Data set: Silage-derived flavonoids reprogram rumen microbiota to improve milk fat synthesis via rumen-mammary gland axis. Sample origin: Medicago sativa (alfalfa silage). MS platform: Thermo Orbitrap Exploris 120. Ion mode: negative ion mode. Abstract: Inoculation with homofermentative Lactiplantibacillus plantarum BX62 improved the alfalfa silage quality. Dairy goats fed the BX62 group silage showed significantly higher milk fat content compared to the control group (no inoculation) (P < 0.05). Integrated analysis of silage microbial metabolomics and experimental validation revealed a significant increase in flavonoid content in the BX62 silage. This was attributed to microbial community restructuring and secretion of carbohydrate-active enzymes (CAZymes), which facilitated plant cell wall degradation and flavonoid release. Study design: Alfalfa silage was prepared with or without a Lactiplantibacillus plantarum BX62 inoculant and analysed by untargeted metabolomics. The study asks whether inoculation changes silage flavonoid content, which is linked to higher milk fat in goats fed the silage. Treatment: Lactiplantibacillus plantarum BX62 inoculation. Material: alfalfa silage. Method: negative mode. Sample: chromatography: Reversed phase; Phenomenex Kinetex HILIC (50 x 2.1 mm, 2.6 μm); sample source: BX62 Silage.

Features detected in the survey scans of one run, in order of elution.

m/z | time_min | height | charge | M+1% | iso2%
611.2314 | 3.73 | 1.3e6 | - | - | -
617.3073 | 3.73 | 1.1e6 | - | - | -
679.3660 | 3.73 | 9.5e5 | - | - | -
485.0743 | 3.74 | 7.9e6 | 1 | 21 | -
267.0653 | 3.74 | 7.3e6 | 1 | 19 | -
347.2427 | 3.74 | 6.2e6 | 1 | 20 | -
441.0845 | 3.74 | 3.9e6 | 1 | 20 | -
927.4986 | 3.74 | 2.6e6 | - | - | -
259.1537 | 3.74 | 1.7e6 | - | - | -
340.2109 | 3.74 | 1.1e6 | - | - | -
273.1336 | 3.74 | 1.0e6 | - | - | -
669.4193 | 3.74 | 5.1e6 | 1 | 44 | -
667.2221 | 3.74 | 4.2e6 | 1 | 34 | -
388.0849 | 3.74 | 2.6e6 | - | - | -
481.2325 | 3.74 | 1.9e6 | - | - | -
595.2858 | 3.74 | 1.6e6 | 2 | 59 | -
299.0906 | 3.74 | 1.0e6 | - | - | -
159.1020 | 3.74 | 1.0e6 | - | - | -
441.2102 | 3.74 | 9.5e5 | - | - | -
432.0742 | 3.75 | 4.5e6 | 1 | 24 | -
287.0550 | 3.75 | 3.5e6 | - | - | -
653.4251 | 3.75 | 2.7e6 | 1 | 34 | -
390.1911 | 3.75 | 2.7e6 | - | - | -
333.1068 | 3.75 | 1.7e6 | - | - | -
295.0524 | 3.75 | 1.2e6 | - | - | -
681.1438 | 3.75 | 1.2e6 | - | - | -
437.2423 | 3.75 | 1.1e6 | - | - | -
471.7401 | 3.75 | 1.0e6 | - | - | -
693.3553 | 3.75 | 9.9e5 | - | - | -
326.0666 | 3.75 | 9.8e5 | - | - | -
295.1541 | 3.76 | 4.1e6 | - | - | -
993.4795 | 3.76 | 3.1e6 | 1 | 53 | 46
242.1751 | 3.76 | 3.0e6 | - | - | -
377.0897 | 3.76 | 2.8e6 | - | - | -
492.2456 | 3.76 | 2.7e6 | 2 | 50 | -
383.0682 | 3.76 | 2.5e6 | - | - | -
249.1118 | 3.76 | 2.3e6 | - | - | -
412.2686 | 3.76 | 2.1e6 | - | - | -
587.2689 | 3.76 | 1.7e6 | - | - | -
459.2580 | 3.76 | 1.3e6 | - | - | -
221.1173 | 3.76 | 1.1e6 | - | - | -
529.2793 | 3.76 | 1.1e6 | - | - | -
269.1380 | 3.76 | 1.1e6 | - | - | -
935.4726 | 3.76 | 1.1e6 | 2 | 117 | -
471.5861 | 3.76 | 9.8e5 | - | - | -
941.4708 | 3.76 | 5.1e6 | - | - | -
205.1225 | 3.76 | 4.3e6 | - | - | -
395.1231 | 3.76 | 2.7e6 | 1 | 22 | -
949.4873 | 3.76 | 2.4e6 | 2 | 109 | -
265.1435 | 3.76 | 2.3e6 | - | - | -
351.1333 | 3.76 | 2.2e6 | - | - | -
281.1385 | 3.76 | 1.5e6 | - | - | -
1008.5038 | 3.76 | 1.4e6 | 2 | 97 | -
365.1598 | 3.76 | 1.2e6 | - | - | -
428.0832 | 3.76 | 1.1e6 | - | - | -
255.1591 | 3.77 | 2.8e6 | - | - | -
269.1747 | 3.77 | 2.8e6 | - | - | -
307.0444 | 3.77 | 1.7e6 | - | - | -
681.4198 | 3.77 | 1.5e6 | - | - | -
376.1411 | 3.77 | 1.1e6 | - | - | -
393.2403 | 3.77 | 5.5e6 | 1 | 36 | 31
434.0898 | 3.77 | 3.9e6 | 1 | 28 | -
420.2586 | 3.77 | 3.1e6 | 1 | 20 | -
357.2633 | 3.77 | 2.9e6 | - | - | -
314.1959 | 3.77 | 2.6e6 | - | - | -
390.1002 | 3.77 | 1.8e6 | - | - | -
573.2897 | 3.77 | 1.1e6 | - | - | -
283.0599 | 3.77 | 1.0e6 | - | - | -
415.1627 | 3.78 | 4.1e6 | 1 | 20 | -
956.9788 | 3.78 | 4.0e6 | - | - | -
925.4771 | 3.78 | 2.1e6 | 1 | 48 | -
415.0807 | 3.78 | 1.9e6 | - | - | -
444.2591 | 3.78 | 1.9e6 | - | - | -
649.3941 | 3.78 | 1.8e6 | - | - | -
1059.4975 | 3.78 | 1.6e6 | 1 | 60 | -
373.0917 | 3.78 | 1.6e6 | - | - | -
361.1634 | 3.78 | 1.4e6 | - | - | -
1015.4998 | 3.79 | 3.7e6 | 2 | 97 | -
112.9875 | 3.79 | 2.9e6 | - | - | -
398.2109 | 3.79 | 2.9e6 | 2 | 43 | -
311.0546 | 3.79 | 2.3e6 | - | - | -
448.2353 | 3.79 | 2.0e6 | - | - | -
974.4929 | 3.79 | 1.9e6 | - | - | -
431.2636 | 3.79 | 1.4e6 | - | - | -
107.9441 | 3.79 | 1.4e6 | - | - | -
397.7052 | 3.79 | 1.3e6 | - | - | -
579.2717 | 3.79 | 1.1e6 | - | - | -
685.1171 | 3.79 | 1.0e6 | - | - | -
486.0896 | 3.79 | 9.7e5 | - | - | -
795.4118 | 3.79 | 4.0e6 | 1 | 38 | 16
942.4683 | 3.79 | 3.3e6 | 2 | 74 | -
1007.4533 | 3.79 | 2.5e6 | 1 | 47 | 39
883.4498 | 3.79 | 1.5e6 | 2 | 129 | -
948.4848 | 3.79 | 1.1e6 | 2 | 101 | -
388.1963 | 3.79 | 9.8e5 | - | - | -
355.2103 | 3.79 | 9.6e5 | - | - | -
956.4873 | 3.80 | 5.5e6 | - | - | -
426.2842 | 3.80 | 3.2e6 | - | - | -
209.1174 | 3.80 | 2.4e6 | - | - | -
273.1696 | 3.80 | 1.8e6 | - | - | -
165.1277 | 3.80 | 1.6e6 | - | - | -
555.3520 | 3.80 | 1.3e6 | - | - | -
112.9875 | 3.81 | 2.8e6 | - | - | -
795.9349 | 3.81 | 2.2e6 | - | - | -
695.4348 | 3.81 | 2.2e6 | 1 | 46 | -
599.0807 | 3.81 | 1.7e6 | - | - | -
163.0401 | 3.81 | 1.4e6 | - | - | -
323.0792 | 3.81 | 1.1e6 | - | - | -
963.4856 | 3.81 | 3.3e6 | 2 | 133 | -
361.1771 | 3.81 | 2.9e6 | 1 | 23 | -
475.1231 | 3.81 | 2.2e6 | - | - | -
290.1421 | 3.81 | 2.1e6 | - | - | -
434.7236 | 3.81 | 2.0e6 | - | - | -
947.6069 | 3.81 | 1.9e6 | 1 | 60 | -
655.3611 | 3.81 | 1.2e6 | - | - | -
173.1176 | 3.81 | 9.8e5 | - | - | -
898.4537 | 3.82 | 6.3e6 | 2 | 93 | -
283.1541 | 3.82 | 4.3e6 | 1 | 16 | -
421.2138 | 3.82 | 1.8e6 | 2 | 44 | -
281.1747 | 3.82 | 1.5e6 | - | - | -
348.1797 | 3.82 | 1.5e6 | - | - | -
683.3987 | 3.82 | 1.1e6 | - | - | -
425.7000 | 3.82 | 1.0e6 | - | - | -
934.9649 | 3.82 | 9.8e5 | - | - | -
244.1544 | 3.82 | 7.4e6 | 1 | 14 | -
389.1226 | 3.82 | 2.3e6 | 1 | 36 | -
317.1955 | 3.82 | 2.2e6 | - | - | -
913.4401 | 3.82 | 2.2e6 | 1 | 53 | -
447.1935 | 3.82 | 2.2e6 | - | - | -
507.0917 | 3.82 | 1.9e6 | - | - | -
405.0841 | 3.82 | 1.6e6 | - | - | -
843.4349 | 3.82 | 1.6e6 | 1 | 54 | -
677.3514 | 3.82 | 1.3e6 | - | - | -
257.1749 | 3.82 | 1.3e6 | - | - | -
572.3784 | 3.82 | 1.1e6 | - | - | -
349.1394 | 3.82 | 1.1e6 | - | - | -
337.1642 | 3.82 | 1.0e6 | - | - | -
825.9264 | 3.83 | 4.0e6 | 1 | 24 | -
890.4571 | 3.83 | 2.3e6 | 2 | 92 | -
179.1069 | 3.83 | 1.7e6 | - | - | -
259.1903 | 3.83 | 1.5e6 | - | - | -
949.6194 | 3.83 | 1.4e6 | 1 | 50 | -
249.1245 | 3.83 | 9.9e5 | - | - | -
869.9341 | 3.83 | 9.6e5 | - | - | -
649.2121 | 3.84 | 3.6e6 | 1 | 39 | -
581.2880 | 3.84 | 2.5e6 | 2 | 62 | -
594.2775 | 3.84 | 2.1e6 | - | - | -
969.4657 | 3.84 | 1.4e6 | 1 | 72 | -
499.1810 | 3.84 | 1.2e6 | - | - | -
368.2430 | 3.84 | 1.0e6 | - | - | -
817.4278 | 3.84 | 1.0e6 | 2 | 98 | -
563.2115 | 3.84 | 9.8e5 | - | - | -
617.2220 | 3.84 | 9.7e5 | - | - | -
377.1588 | 3.84 | 6.3e6 | 1 | 22 | -
752.3935 | 3.84 | 3.2e6 | 2 | 70 | -
429.1577 | 3.84 | 2.5e6 | 1 | 34 | -
265.1435 | 3.84 | 2.3e6 | - | - | -
745.4066 | 3.84 | 1.9e6 | 2 | 109 | -
503.2478 | 3.84 | 1.7e6 | - | - | -
672.3772 | 3.84 | 1.4e6 | 2 | 99 | -
484.2291 | 3.84 | 1.2e6 | - | - | -
413.0783 | 3.84 | 1.0e6 | - | - | -
574.3947 | 3.84 | 9.7e5 | - | - | -
251.1280 | 3.85 | 2.1e6 | - | - | -
818.4349 | 3.85 | 1.9e6 | 2 | 90 | -
995.6253 | 3.85 | 1.8e6 | 1 | 54 | -
993.6118 | 3.85 | 1.4e6 | 1 | 75 | -
1009.6055 | 3.85 | 1.4e6 | 1 | 51 | -
309.1003 | 3.85 | 1.3e6 | - | - | -
788.4068 | 3.85 | 1.2e6 | 2 | 83 | -
285.0752 | 3.85 | 1.1e6 | - | - | -
517.3150 | 3.85 | 1.1e6 | - | - | -
285.2060 | 3.85 | 6.6e6 | 1 | 19 | -
608.3782 | 3.85 | 3.2e6 | 1 | 34 | -
74.3806 | 3.85 | 2.6e6 | - | - | -
679.4363 | 3.85 | 1.6e6 | 1 | 48 | -
681.4528 | 3.85 | 1.5e6 | - | - | -
602.7944 | 3.85 | 1.4e6 | - | - | -
489.1947 | 3.85 | 1.2e6 | - | - | -
217.0320 | 3.85 | 1.2e6 | - | - | -
285.1695 | 3.85 | 1.2e6 | - | - | -
639.4447 | 3.85 | 1.1e6 | - | - | -
129.0552 | 3.85 | 1.0e6 | - | - | -
675.4231 | 3.85 | 1.0e6 | - | - | -
243.0652 | 3.85 | 9.6e5 | - | - | -
305.0478 | 3.86 | 4.0e6 | - | - | -
699.4660 | 3.86 | 2.5e6 | 1 | 43 | -
381.2763 | 3.86 | 2.4e6 | - | - | -
323.1981 | 3.86 | 2.3e6 | - | - | -
617.4606 | 3.86 | 2.0e6 | - | - | -
338.1716 | 3.86 | 1.5e6 | - | - | -
599.2723 | 3.86 | 1.4e6 | - | - | -
594.7787 | 3.86 | 1.4e6 | - | - | -
508.7605 | 3.86 | 1.1e6 | - | - | -
715.3773 | 3.86 | 1.1e6 | - | - | -
569.0706 | 3.87 | 2.9e6 | 1 | 30 | -
390.2386 | 3.87 | 2.0e6 | - | - | -
793.3989 | 3.87 | 1.3e6 | - | - | -
405.3206 | 3.87 | 6.3e6 | 1 | 25 | -
261.0579 | 3.87 | 5.7e6 | 1 | 15 | -
74.3808 | 3.87 | 3.9e6 | - | - | -
606.3626 | 3.87 | 3.3e6 | 1 | 34 | -
602.2927 | 3.87 | 2.6e6 | - | - | -
637.4295 | 3.87 | 1.4e6 | - | - | -
414.2848 | 3.87 | 9.9e5 | - | - | -
447.6953 | 3.87 | 9.7e5 | - | - | -
627.2787 | 3.88 | 3.7e6 | 1 | 47 | -
217.0415 | 3.88 | 3.1e6 | - | - | -
896.3965 | 3.88 | 2.2e6 | - | - | -
517.0972 | 3.88 | 1.9e6 | - | - | -
327.2493 | 3.88 | 1.7e6 | - | - | -
173.0421 | 3.88 | 1.7e6 | - | - | -
581.2618 | 3.88 | 1.5e6 | - | - | -
74.4923 | 3.88 | 1.3e6 | - | - | -
499.3042 | 3.88 | 1.2e6 | - | - | -
627.2284 | 3.88 | 1.1e6 | - | - | -
441.2840 | 3.88 | 1.0e6 | - | - | -
260.1279 | 3.88 | 1.0e6 | - | - | -
710.4055 | 3.88 | 9.7e5 | 2 | 61 | -
751.3881 | 3.89 | 5.1e6 | - | - | -
251.1643 | 3.89 | 4.0e6 | 1 | 21 | -
506.7447 | 3.89 | 2.7e6 | - | - | -
425.1978 | 3.89 | 2.5e6 | - | - | -
677.4223 | 3.89 | 2.3e6 | 1 | 36 | -
375.0711 | 3.89 | 1.6e6 | 2 | 35 | -
491.1181 | 3.89 | 1.5e6 | - | - | -
330.2244 | 3.89 | 1.4e6 | - | - | -
1013.4933 | 3.89 | 1.3e6 | - | - | -
385.1748 | 3.89 | 1.3e6 | - | - | -
479.1325 | 3.89 | 1.1e6 | - | - | -
209.1537 | 3.89 | 1.0e6 | - | - | -
629.2588 | 3.89 | 1.0e6 | - | - | -
353.1953 | 3.89 | 5.5e6 | 2 | 31 | -
327.1959 | 3.89 | 3.1e6 | - | - | -
321.0795 | 3.89 | 2.2e6 | - | - | -
444.2596 | 3.89 | 2.0e6 | - | - | -
463.0859 | 3.89 | 1.7e6 | - | - | -
326.1956 | 3.89 | 1.6e6 | - | - | -
414.2308 | 3.89 | 1.5e6 | - | - | -
312.2153 | 3.89 | 1.4e6 | - | - | -
511.1597 | 3.89 | 1.4e6 | - | - | -
217.1436 | 3.89 | 1.1e6 | - | - | -
432.0743 | 3.89 | 9.9e5 | - | - | -
439.2308 | 3.89 | 9.7e5 | - | - | -
211.1331 | 3.90 | 4.5e6 | - | - | -
484.2480 | 3.90 | 3.3e6 | 2 | 46 | -
711.3935 | 3.90 | 2.9e6 | 1 | 33 | -
640.3469 | 3.90 | 1.6e6 | - | - | -
477.0816 | 3.90 | 1.5e6 | - | - | -
297.1694 | 3.90 | 1.4e6 | - | - | -
207.1381 | 3.90 | 1.3e6 | - | - | -
809.4304 | 3.90 | 4.5e6 | 1 | 50 | -
506.2432 | 3.90 | 4.5e6 | - | - | -
823.4088 | 3.90 | 2.5e6 | 1 | 55 | -
359.2787 | 3.90 | 1.7e6 | - | - | -
621.2163 | 3.90 | 1.4e6 | 1 | 40 | -
213.1124 | 3.90 | 1.1e6 | - | - | -
911.4640 | 3.90 | 9.5e5 | - | - | -
927.4930 | 3.91 | 3.3e6 | 1 | 53 | 21
283.1903 | 3.91 | 3.0e6 | - | - | -
267.1592 | 3.91 | 2.3e6 | - | - | -
779.4196 | 3.91 | 1.5e6 | 1 | 52 | -
129.0915 | 3.92 | 3.2e6 | - | - | -
271.0601 | 3.92 | 2.1e6 | - | - | -
501.1647 | 3.92 | 1.9e6 | 1 | 40 | -
395.2092 | 3.92 | 1.8e6 | - | - | -
854.4497 | 3.92 | 1.5e6 | 2 | 69 | -
303.1593 | 3.92 | 1.1e6 | - | - | -
205.1225 | 3.92 | 1.1e6 | - | - | -
379.2604 | 3.92 | 7.8e6 | 1 | 21 | 27
228.1596 | 3.92 | 4.1e6 | - | - | -
393.1936 | 3.92 | 3.2e6 | - | - | -
271.1540 | 3.92 | 2.7e6 | - | - | -
315.1589 | 3.92 | 2.1e6 | - | - | -
533.2478 | 3.92 | 2.1e6 | 2 | 54 | -
1000.5035 | 3.92 | 1.9e6 | 2 | 81 | -
231.1016 | 3.92 | 1.9e6 | - | - | -
377.2447 | 3.92 | 1.7e6 | - | - | -
343.2839 | 3.92 | 1.6e6 | - | - | -
520.2401 | 3.92 | 1.4e6 | 2 | 47 | -
1087.4913 | 3.92 | 1.3e6 | 1 | 86 | -
853.4171 | 3.92 | 1.1e6 | 2 | 131 | -
419.2165 | 3.92 | 1.0e6 | - | - | -
941.4666 | 3.92 | 9.7e5 | - | - | -
1043.5030 | 3.93 | 4.4e6 | 1 | 57 | -
401.2892 | 3.93 | 3.7e6 | 1 | 24 | -
343.1663 | 3.93 | 3.4e6 | 1 | 20 | 29
429.2480 | 3.93 | 3.1e6 | 1 | 30 | -
497.2046 | 3.93 | 2.8e6 | 1 | 22 | -
639.2547 | 3.93 | 2.4e6 | 2 | 57 | -
609.2443 | 3.93 | 2.2e6 | - | - | -
543.2420 | 3.93 | 1.8e6 | 2 | 77 | -
249.1486 | 3.93 | 1.8e6 | - | - | -
785.4667 | 3.93 | 1.8e6 | 1 | 46 | -
575.2688 | 3.93 | 1.7e6 | 1 | 25 | -
406.2792 | 3.93 | 1.7e6 | - | - | -
867.4338 | 3.93 | 1.4e6 | - | - | -
433.3155 | 3.93 | 1.2e6 | - | - | -
235.1330 | 3.93 | 1.0e6 | - | - | -
399.2372 | 3.94 | 8.2e6 | 1 | 21 | -
993.4783 | 3.94 | 2.4e6 | 1 | 45 | 46
255.0653 | 3.94 | 2.0e6 | - | - | -
999.4776 | 3.94 | 1.8e6 | 2 | 127 | -
695.4353 | 3.94 | 1.7e6 | 1 | 42 | -
341.1509 | 3.94 | 1.5e6 | - | - | -
370.1852 | 3.94 | 1.2e6 | - | - | -
411.2190 | 3.94 | 1.1e6 | 2 | 53 | -
639.4450 | 3.94 | 1.0e6 | - | - | -
635.4141 | 3.94 | 1.0e6 | - | - | -
601.2881 | 3.94 | 3.8e6 | - | - | -
295.1540 | 3.94 | 3.1e6 | 1 | 21 | -
341.2317 | 3.94 | 3.0e6 | 1 | 24 | -
659.4713 | 3.94 | 1.6e6 | - | - | -
443.2271 | 3.94 | 1.0e6 | - | - | -
287.1852 | 3.94 | 9.5e5 | - | - | -
365.2085 | 3.95 | 7.2e6 | - | - | -
326.2047 | 3.95 | 4.5e6 | - | - | -
956.9790 | 3.95 | 4.3e6 | 1 | 24 | -
426.2844 | 3.95 | 3.7e6 | 1 | 24 | -
955.9583 | 3.95 | 3.3e6 | 2 | 179 | -
209.0939 | 3.95 | 2.4e6 | - | - | -
609.7453 | 3.95 | 1.3e6 | - | - | -
320.1521 | 3.95 | 1.2e6 | - | - | -
429.1576 | 3.95 | 1.1e6 | - | - | -
1070.5069 | 3.95 | 9.9e5 | 2 | 93 | -
392.2273 | 3.95 | 7.4e6 | 1 | 20 | -
573.2535 | 3.95 | 6.2e6 | 2 | 63 | -
367.2068 | 3.95 | 2.2e6 | - | - | -
495.2107 | 3.95 | 2.2e6 | 2 | 52 | -
802.4225 | 3.95 | 1.8e6 | 2 | 76 | -
485.7391 | 3.95 | 1.8e6 | 2 | 48 | -
644.3031 | 3.95 | 1.6e6 | 2 | 61 | -
415.0656 | 3.95 | 1.5e6 | - | - | -
705.8925 | 3.95 | 1.3e6 | 2 | 81 | -
697.4497 | 3.95 | 1.2e6 | - | - | -
933.4391 | 3.95 | 1.1e6 | 2 | 95 | -
394.2435 | 3.95 | 1.1e6 | - | - | -
419.2427 | 3.95 | 1.0e6 | - | - | -
350.2452 | 3.96 | 5.2e6 | 1 | 20 | 31
911.4235 | 3.96 | 5.2e6 | 1 | 50 | 15
357.2631 | 3.96 | 4.0e6 | 1 | 21 | -
925.4772 | 3.96 | 2.1e6 | - | - | -
1097.5143 | 3.96 | 1.8e6 | 1 | 69 | -
367.2243 | 3.96 | 1.6e6 | - | - | -
381.1722 | 3.96 | 1.0e6 | - | - | -
1004.4684 | 3.96 | 9.9e5 | 2 | 111 | -
463.2240 | 3.97 | 5.0e6 | 2 | 44 | -
237.1486 | 3.97 | 4.5e6 | 1 | 18 | -
253.0494 | 3.97 | 4.0e6 | - | - | -
1026.4853 | 3.97 | 2.7e6 | 2 | 102 | -
553.4089 | 3.97 | 1.8e6 | - | - | -
273.1696 | 3.97 | 1.2e6 | - | - | -
536.2336 | 3.97 | 1.1e6 | - | - | -
453.1420 | 3.97 | 3.3e6 | 1 | 23 | -
404.2112 | 3.97 | 1.5e6 | - | - | -
641.4594 | 3.97 | 9.5e5 | - | - | -
448.2192 | 3.98 | 4.7e6 | 2 | 55 | -
897.4463 | 3.98 | 4.0e6 | 1 | 55 | 16
781.4362 | 3.98 | 1.6e6 | 1 | 55 | -
621.4348 | 3.98 | 1.6e6 | 1 | 39 | -
372.2010 | 3.98 | 1.2e6 | - | - | -
503.3362 | 3.98 | 6.7e6 | 1 | 30 | -
347.1979 | 3.98 | 6.1e6 | 1 | 21 | 37
474.2843 | 3.98 | 4.4e6 | 1 | 33 | -
185.1175 | 3.98 | 3.3e6 | - | - | -
956.4933 | 3.98 | 3.2e6 | - | - | -
563.2114 | 3.98 | 2.9e6 | 1 | 38 | -
239.0587 | 3.98 | 2.3e6 | - | - | -
319.1540 | 3.98 | 2.2e6 | - | - | -
313.1645 | 3.98 | 2.1e6 | - | - | -
223.0276 | 3.98 | 2.1e6 | - | - | -
257.1748 | 3.98 | 2.0e6 | - | - | -
322.2011 | 3.98 | 2.0e6 | - | - | -
449.3259 | 3.98 | 1.9e6 | 1 | 29 | -
623.4500 | 3.98 | 1.7e6 | - | - | -
231.1592 | 3.98 | 1.6e6 | - | - | -
393.2237 | 3.98 | 1.2e6 | - | - | -
529.2650 | 3.98 | 1.2e6 | 2 | 55 | -
405.2033 | 3.98 | 1.2e6 | - | - | -
414.2243 | 3.99 | 6.6e6 | 2 | 49 | -
227.0704 | 3.99 | 4.4e6 | 1 | 15 | -
262.1438 | 3.99 | 3.3e6 | - | - | -
853.4602 | 3.99 | 1.0e6 | - | - | -
227.1643 | 4.00 | 5.0e6 | 1 | 16 | -
641.3803 | 4.00 | 4.4e6 | 1 | 40 | 34
483.2218 | 4.00 | 1.0e6 | - | - | -
829.4562 | 4.00 | 8.0e6 | 1 | 44 | 13
447.0948 | 4.00 | 4.2e6 | 1 | 24 | -
549.3780 | 4.00 | 4.0e6 | 1 | 31 | -
359.1772 | 4.00 | 2.6e6 | - | - | -
287.1641 | 4.00 | 2.3e6 | - | - | -
259.1904 | 4.00 | 2.0e6 | - | - | -
303.0865 | 4.00 | 1.9e6 | - | - | -
569.4040 | 4.00 | 1.8e6 | 1 | 38 | -
411.1312 | 4.00 | 9.5e5 | - | - | -
459.2043 | 4.01 | 1.6e6 | - | - | -
545.3605 | 4.01 | 1.6e6 | 1 | 35 | 43
285.2060 | 4.01 | 1.3e6 | - | - | -
634.3879 | 4.01 | 1.2e6 | 2 | 101 | -
619.4191 | 4.01 | 1.0e6 | - | - | -
